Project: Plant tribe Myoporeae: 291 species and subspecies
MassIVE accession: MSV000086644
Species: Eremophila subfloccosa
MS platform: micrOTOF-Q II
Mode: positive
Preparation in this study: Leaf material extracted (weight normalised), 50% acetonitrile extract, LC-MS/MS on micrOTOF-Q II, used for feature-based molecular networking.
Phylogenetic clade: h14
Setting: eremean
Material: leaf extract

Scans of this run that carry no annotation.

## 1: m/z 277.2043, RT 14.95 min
strong (>30%): 79.053 93.069 107.084 121.100
medium (5-30%): 67.054 69.069 77.037 81.069 91.057 94.073 95.083 105.067 109.060 109.101 119.082 135.116 147.114 149.137

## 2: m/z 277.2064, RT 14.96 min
strong (>30%): 79.054 93.070 107.085
medium (5-30%): 67.053 69.068 77.038 80.057 81.068 91.053 92.051 94.077 95.085 105.069 109.102 119.085 121.101 133.098 135.116

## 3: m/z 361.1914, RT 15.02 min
strong (>30%): 219.102 233.116
medium (5-30%): 187.076 191.073 201.091 205.082 206.090 213.090 214.097 217.086 220.111 231.100 234.118 245.116 259.133 283.167 284.175 311.162

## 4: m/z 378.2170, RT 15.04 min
strong (>30%): 219.101 233.118
medium (5-30%): 201.092 205.085 213.090 220.120 231.098 234.118 245.120 246.121 255.220 283.166 311.169 329.170 376.257
weak (<5%): 118.850 206.073 293.198

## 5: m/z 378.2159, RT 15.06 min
strong (>30%): 233.116
medium (5-30%): 191.067 205.086 213.085 219.100 231.100 234.118 245.120 283.168 311.161 376.263
weak (<5%): 201.089 217.079 220.108 247.136 259.122 315.197 329.175

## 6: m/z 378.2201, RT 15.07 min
strong (>30%): 233.116
medium (5-30%): 201.091 213.098 219.102 231.100 234.117 245.115 283.171 311.160 376.261
weak (<5%): 191.073 205.085 206.094 217.085 220.107 227.131 232.113

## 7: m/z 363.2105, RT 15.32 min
strong (>30%): 219.101
medium (5-30%): 81.069 187.074 191.067 205.088 206.083 215.105 220.103 233.115 245.135 247.128 261.147 265.148 285.187 314.253 361.231

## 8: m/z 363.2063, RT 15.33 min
strong (>30%): 219.101
medium (5-30%): 159.078 187.073 187.106 188.082 201.084 205.084 220.110 233.114 245.120 285.183 313.184 317.202
weak (<5%): 252.173

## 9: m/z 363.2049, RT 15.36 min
strong (>30%): 219.100
medium (5-30%): 187.073 205.088 220.103 229.154 233.117 313.176 314.185 317.211
weak (<5%): 191.081 331.181

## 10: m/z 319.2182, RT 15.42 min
strong (>30%): 145.100 189.090
medium (5-30%): 117.071 131.087 146.108 171.079 173.094 175.076 190.093 203.106
weak (<5%): 143.088 191.095

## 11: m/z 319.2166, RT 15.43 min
strong (>30%): 145.101 189.090
medium (5-30%): 91.054 117.071 146.104 171.081 173.098 175.074 190.093 203.105
weak (<5%): 71.083 105.069 131.084 161.061

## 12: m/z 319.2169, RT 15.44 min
strong (>30%): 145.101 189.090
medium (5-30%): 117.070 146.103 173.094 175.075 190.092 203.106
weak (<5%): 91.054 105.068 131.084 143.084 159.119 161.060 171.080

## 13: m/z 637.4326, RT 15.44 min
strong (>30%): 189.089 301.215 319.227
medium (5-30%): 190.096 203.102 302.217 320.231
weak (<5%): 145.099

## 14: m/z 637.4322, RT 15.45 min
strong (>30%): 189.090 301.215 319.226
medium (5-30%): 190.093 302.218 320.228
weak (<5%): 175.074 203.110 303.229

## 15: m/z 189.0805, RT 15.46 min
strong (>30%): 91.053 105.069 115.054 117.070 128.062 129.069 130.075 145.101
medium (5-30%): 78.050 92.057 103.055 116.061 118.068 135.046 143.083 144.092 171.082 172.086

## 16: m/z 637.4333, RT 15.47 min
strong (>30%): 189.090 301.215 319.227
medium (5-30%): 190.093 302.217 320.230
weak (<5%): 203.109 303.221

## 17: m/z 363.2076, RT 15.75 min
strong (>30%): 205.084
medium (5-30%): 161.096 173.092 175.108 187.074 187.108 189.088 191.074 201.086 201.132 206.091 215.104 215.140 219.104 229.153 243.168 257.188 299.201

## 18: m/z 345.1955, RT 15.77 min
strong (>30%): 161.095 187.073 205.085
medium (5-30%): 147.081 159.079 162.100 173.089 175.115 187.114 189.091 191.071 201.088 201.127 215.151 219.094 229.113 229.162 257.182

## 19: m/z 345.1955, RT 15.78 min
strong (>30%): 161.096 187.078 205.085
medium (5-30%): 133.063 147.080 159.078 162.092 173.096 175.110 189.091 191.074 201.110 206.093 215.141 219.098 229.155 243.134 243.176

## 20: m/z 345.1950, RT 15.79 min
strong (>30%): 161.096 187.073 205.084
medium (5-30%): 147.081 159.078 173.094 175.111 177.055 187.113 188.081 189.128 191.066 201.088 201.123 206.091 215.142 219.098 229.154

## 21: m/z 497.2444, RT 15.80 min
strong (>30%): 163.037 184.074
medium (5-30%): 104.107 117.045 131.045 133.049 164.045 205.087

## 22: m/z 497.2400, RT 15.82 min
strong (>30%): 163.038
medium (5-30%): 164.040 184.073 205.083
weak (<5%): 206.088

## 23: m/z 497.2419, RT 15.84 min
strong (>30%): 163.037 184.072
medium (5-30%): 117.033 164.042 205.096
weak (<5%): 89.038 135.043 147.057 164.100 206.083 236.153 475.983

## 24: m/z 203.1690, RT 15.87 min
strong (>30%): 93.070 95.086 105.069 119.084 147.116
medium (5-30%): 67.053 79.052 81.069 91.055 106.070 107.083 109.103 120.088 121.105 123.119 133.101 145.102 161.132

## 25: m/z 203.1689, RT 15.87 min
strong (>30%): 67.055 81.068 91.055 93.070 95.088 105.069 119.085 133.101 147.115
medium (5-30%): 69.070 79.053 92.058 107.085 109.099 121.103 131.087 145.101 161.131

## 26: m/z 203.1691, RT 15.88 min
strong (>30%): 91.054 93.069 95.084 105.070 119.084 133.100 147.117
medium (5-30%): 67.054 69.069 79.053 81.068 106.071 107.085 109.100 121.099 131.083 145.099 161.133

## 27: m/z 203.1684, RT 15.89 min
strong (>30%): 81.069 91.054 105.070 119.085 133.100 147.116
medium (5-30%): 67.054 69.068 79.054 93.069 95.085 106.073 107.085 109.100 121.100 145.103 148.118 161.131

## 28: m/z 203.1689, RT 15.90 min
strong (>30%): 91.055 105.069 119.085 133.101 147.117
medium (5-30%): 67.054 69.069 79.053 81.069 93.069 95.086 106.073 107.085 109.101 121.100 131.084 145.101 161.131

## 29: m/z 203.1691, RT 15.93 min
strong (>30%): 91.054 105.070 119.085 133.100 147.116
medium (5-30%): 67.054 69.070 79.054 81.069 93.070 95.085 106.074 107.086 109.101 121.101 145.101 148.120 161.132

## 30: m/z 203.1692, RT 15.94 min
strong (>30%): 91.054 105.070 119.085 133.100 147.116
medium (5-30%): 67.054 69.069 79.054 81.069 93.070 95.085 106.073 107.085 109.100 121.101 145.101 148.120 161.132

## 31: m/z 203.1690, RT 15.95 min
strong (>30%): 91.054 105.069 119.085 133.100 147.116
medium (5-30%): 67.054 69.069 79.054 81.069 93.069 95.085 106.074 107.085 109.101 121.101 131.085 145.100 161.132

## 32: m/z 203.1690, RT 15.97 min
strong (>30%): 91.054 105.069 119.085 133.100 147.116
medium (5-30%): 67.054 69.069 79.054 81.069 93.070 95.085 106.074 107.086 109.101 121.101 131.085 145.101 161.131

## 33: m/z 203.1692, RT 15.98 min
strong (>30%): 91.054 105.069 119.085 133.100 147.116
medium (5-30%): 67.053 69.069 79.053 81.069 93.069 95.086 106.074 107.085 109.101 121.100 131.085 145.102 161.132

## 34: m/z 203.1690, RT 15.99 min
strong (>30%): 91.054 105.069 119.085 133.101 147.116
medium (5-30%): 67.053 69.069 79.054 81.069 93.070 95.085 106.074 107.085 109.100 121.100 131.085 145.100 161.131

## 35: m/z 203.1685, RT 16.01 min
strong (>30%): 91.054 105.070 119.085 133.100 147.116
medium (5-30%): 67.053 69.069 79.053 81.069 93.069 95.086 106.073 107.085 109.100 121.100 131.085 145.101 161.132

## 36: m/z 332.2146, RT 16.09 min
strong (>30%): 171.116 187.111
medium (5-30%): 129.066 143.085 145.070 159.082 159.117 171.077 173.094 185.094 188.117 199.113 241.187
weak (<5%): 145.095 145.138 174.105 200.152 297.180

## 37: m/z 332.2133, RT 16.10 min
strong (>30%): 187.110
medium (5-30%): 143.083 159.078 159.111 171.114 173.098 185.129 188.114 199.111
weak (<5%): 109.103 129.067 145.096 171.082 172.112 174.100 185.093 213.125 315.202

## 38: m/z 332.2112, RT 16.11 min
strong (>30%): 187.110
medium (5-30%): 109.100 143.085 145.063 159.079 159.114 171.079 171.117 173.095 188.116 199.109 297.184
weak (<5%): 131.084 145.101 157.099 174.098 185.094 209.127

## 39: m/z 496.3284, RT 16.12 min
strong (>30%): 104.108 184.072 496.333
medium (5-30%): 105.108 313.282
weak (<5%): 86.102 460.373 478.307

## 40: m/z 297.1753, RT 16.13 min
strong (>30%): 117.069 129.068 131.084 143.086 145.063 145.100 187.112
medium (5-30%): 91.053 115.051 144.089 157.064 157.099 159.080 159.115 171.075 171.115 173.098 199.113

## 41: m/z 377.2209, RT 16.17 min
strong (>30%): 205.083
medium (5-30%): 161.094 175.109 187.076 189.091 191.070 201.095 201.144 206.086 215.105 215.138 219.107 229.125 243.173 257.192 299.206 300.205 317.209

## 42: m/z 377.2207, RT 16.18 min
strong (>30%): 205.085
medium (5-30%): 147.077 161.097 187.071 189.098 191.069 192.112 201.125 206.088 215.139 219.103 229.120 229.157 243.172 257.183 299.206 300.200 317.208

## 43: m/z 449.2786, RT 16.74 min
strong (>30%): 115.074 205.085
medium (5-30%): 69.067 73.065 97.064 131.048 161.092 177.173 187.078 191.067 206.090 219.122 229.153 243.164 273.233 299.197 300.194 317.207

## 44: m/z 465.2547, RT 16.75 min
strong (>30%): 131.048
medium (5-30%): 97.064 103.053 115.074 132.052 205.087 299.205
weak (<5%): 132.083 219.107 273.213 317.218

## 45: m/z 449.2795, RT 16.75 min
strong (>30%): 115.075 205.086
medium (5-30%): 97.065 131.050 147.090 161.097 175.102 187.075 191.069 206.096 219.103 229.155 257.184 271.201 299.206 300.205 313.176 317.211

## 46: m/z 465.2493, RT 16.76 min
strong (>30%): 131.048
medium (5-30%): 103.053 115.074 132.050 205.085 299.199 317.212
weak (<5%): 191.074

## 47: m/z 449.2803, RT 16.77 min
strong (>30%): 115.074 205.085
medium (5-30%): 69.068 97.062 116.079 131.049 175.105 187.072 191.069 206.088 219.102 229.155 243.203 257.193 299.202 313.171 317.208 318.205

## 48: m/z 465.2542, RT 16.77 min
strong (>30%): 131.048
medium (5-30%): 103.053 115.078 132.051 205.084 299.197
weak (<5%): 191.069 206.090 229.161 317.215

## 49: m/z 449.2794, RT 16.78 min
strong (>30%): 115.076 205.085
medium (5-30%): 69.072 97.064 98.073 131.049 161.094 187.077 191.070 201.122 206.097 219.099 229.157 243.177 257.191 299.198 317.207 345.201

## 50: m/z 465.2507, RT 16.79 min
strong (>30%): 131.049
medium (5-30%): 103.053 115.076 132.052 205.085 299.203 317.207
weak (<5%): 206.092 219.100

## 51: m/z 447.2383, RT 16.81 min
strong (>30%): 205.085
medium (5-30%): 97.065 115.075 131.051 187.072 191.066 206.085 219.099 229.157 299.193 300.202 317.207
weak (<5%): 215.140 243.181 429.239

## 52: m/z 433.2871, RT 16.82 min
strong (>30%): 205.085
medium (5-30%): 147.074 161.092 187.075 191.069 206.089 219.099 317.204
weak (<5%): 164.138 175.070 177.072 189.083

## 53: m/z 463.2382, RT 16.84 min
strong (>30%): 131.047 147.043
medium (5-30%): 103.052 115.069 121.027 132.050 148.045 149.145 159.065 205.086 219.102 243.175 299.195 391.284 445.317

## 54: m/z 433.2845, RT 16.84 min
strong (>30%): 205.086
medium (5-30%): 177.054 187.070 191.067 206.089 215.132 219.094 219.131 299.195 317.211

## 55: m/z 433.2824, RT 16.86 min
strong (>30%): 205.085
medium (5-30%): 147.074 161.095 177.064 191.070 206.087 219.103 220.097
weak (<5%): 179.096 295.171 317.214 319.217

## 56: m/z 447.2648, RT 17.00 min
strong (>30%): 205.084 299.200
medium (5-30%): 113.056 161.092 187.072 191.076 201.082 201.122 206.088 215.117 229.120 229.156 230.164 243.170 257.186 257.230 300.196 429.261

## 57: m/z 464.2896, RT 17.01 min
strong (>30%): 205.084 299.200 429.265
medium (5-30%): 113.062 131.057 147.042 191.071 206.090 215.147 229.163 243.169 257.194 271.200 300.205 317.206 318.216 430.294 447.274

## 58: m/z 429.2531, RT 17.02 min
strong (>30%): 205.083
medium (5-30%): 113.057 159.077 161.092 187.078 189.097 191.068 201.125 203.101 206.083 215.143 216.141 219.134 229.152 243.177 244.174 257.182 299.198

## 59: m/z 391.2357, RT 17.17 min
strong (>30%): 205.085 376.261
medium (5-30%): 159.078 161.095 177.050 189.094 201.127 206.092 215.114 219.107 226.131 229.161 243.172 257.200 299.195 317.217

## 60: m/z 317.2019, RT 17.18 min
strong (>30%): 147.080 161.096 187.073 191.071 205.085
medium (5-30%): 91.052 107.047 109.101 133.062 146.085 148.081 162.094 173.061 175.118 177.055 201.091 206.087 219.102

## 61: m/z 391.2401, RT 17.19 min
strong (>30%): 205.086
medium (5-30%): 161.092 175.072 175.112 187.071 191.068 201.127 206.090 215.142 219.103 229.118 229.158 243.161 257.188 299.203 300.200 317.213 376.263

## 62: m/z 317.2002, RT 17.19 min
strong (>30%): 161.095 187.075 191.069 205.085
medium (5-30%): 71.085 107.047 133.063 147.081 162.098 173.058 175.110 177.055 201.088 206.087 219.099
weak (<5%): 143.083 146.076 188.077

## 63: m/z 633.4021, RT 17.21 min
strong (>30%): 205.085 317.211
medium (5-30%): 191.071 206.088 219.099 299.200 318.214
weak (<5%): 192.072 229.156 271.202 300.203

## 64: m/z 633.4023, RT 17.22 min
strong (>30%): 205.085 317.210
medium (5-30%): 191.069 206.087 219.101 299.200 318.216
weak (<5%): 229.157 271.207 300.205

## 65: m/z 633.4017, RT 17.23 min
strong (>30%): 205.085 317.208
medium (5-30%): 191.069 206.087 219.101 299.199 318.215
weak (<5%): 229.158 271.206 300.205

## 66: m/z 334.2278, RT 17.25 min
strong (>30%): 161.097 205.085
medium (5-30%): 147.079 177.060 187.075 191.068 206.089 219.102
weak (<5%): 133.064 133.091 145.062 162.098 173.115 192.070 215.137 217.137 261.151

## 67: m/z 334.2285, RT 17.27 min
strong (>30%): 161.096 205.086
medium (5-30%): 83.084 147.079 187.075 191.073 192.073 206.085 206.116 207.114 219.103
weak (<5%): 133.061 135.120 159.077 176.123 177.060 201.128 205.176

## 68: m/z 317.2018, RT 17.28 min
strong (>30%): 147.079 161.095 187.075 191.070 205.085
medium (5-30%): 71.084 107.048 133.065 143.083 162.097 173.058 175.113 177.054 192.073 201.089 206.088 219.100 220.104

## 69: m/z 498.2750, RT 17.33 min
strong (>30%): 147.041 205.085 299.198 463.238
medium (5-30%): 105.032 165.054 187.073 191.068 206.087 229.127 229.160 243.177 271.204 300.201 317.208 464.252 481.258 482.269

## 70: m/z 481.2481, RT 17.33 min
strong (>30%): 147.043 205.085 299.197
medium (5-30%): 105.037 165.055 191.066 201.095 206.084 215.105 219.105 229.153 243.171 257.190 271.204 281.189 300.206 317.212 463.244

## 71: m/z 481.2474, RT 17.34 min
strong (>30%): 147.045 205.086 243.170 299.200
medium (5-30%): 105.033 161.095 165.052 187.073 191.070 201.113 206.091 215.147 219.098 229.155 257.187 300.206 317.214 463.277

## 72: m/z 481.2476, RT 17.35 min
strong (>30%): 147.045 205.084 299.201
medium (5-30%): 105.034 161.090 165.054 191.071 201.085 206.082 215.110 219.099 229.121 229.153 243.177 257.187 271.204 300.199 317.204

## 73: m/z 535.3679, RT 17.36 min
strong (>30%): 201.163
medium (5-30%): 105.068 109.099 131.083 145.100 202.165 205.085
weak (<5%): 133.098 159.114 268.209

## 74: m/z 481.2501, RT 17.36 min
strong (>30%): 105.033 147.044 205.087 299.197
medium (5-30%): 148.045 161.094 165.052 191.066 201.125 206.088 215.141 219.104 229.154 243.178 271.201 300.198 317.208 463.253
